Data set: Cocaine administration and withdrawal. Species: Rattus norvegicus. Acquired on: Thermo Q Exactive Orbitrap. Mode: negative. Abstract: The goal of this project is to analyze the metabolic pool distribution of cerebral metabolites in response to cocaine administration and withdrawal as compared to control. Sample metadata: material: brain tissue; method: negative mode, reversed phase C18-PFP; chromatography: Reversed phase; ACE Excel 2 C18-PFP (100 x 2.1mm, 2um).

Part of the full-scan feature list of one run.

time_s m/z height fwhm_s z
363 940.3 7.1e3 3 1
363 972.8 6.6e3 4 -
363 607.8 6.1e3 14 -
363 930.9 3.5e4 16 -
363 868.0 3.1e4 6 -
363 820.4 2.6e4 15 -
363 325.4 2.6e4 3 -
363 954.8 2.1e4 3 1
363 284.4 1.7e4 13 -
363 793.3 1.5e4 3 -
363 629.4 1.3e4 4 -
363 841.5 1.3e4 6 -
363 364.5 1.1e4 6 -
363 851.6 9.1e3 8 -
363 725.3 8.8e3 7 -
363 947.3 8.3e3 2 -
363 781.4 8.0e3 6 -
363 995.9 7.5e3 4 1
363 974.0 6.8e3 6 -
363 950.3 6.2e3 5 -
364 742.6 2.6e4 11 -
364 837.8 1.3e4 1 -
364 327.3 1.2e4 5 -
364 850.6 1.0e4 10 -
364 899.9 9.4e3 4 -
364 606.7 9.1e3 9 -
364 695.9 6.1e3 4 -
364 617.3 5.5e3 3 -
364 713.6 2.2e4 9 -
364 184.0 1.8e4 6 -
364 916.2 1.7e4 12 -
364 796.2 1.4e4 8 -
364 964.1 1.1e4 8 -
364 373.4 9.9e3 4 -
364 724.5 9.4e3 4 -
364 686.6 9.1e3 3 -
364 945.9 8.7e3 4 -
364 933.5 6.6e3 2 -
364 922.4 6.4e3 6 -
365 856.4 1.0e4 7 -
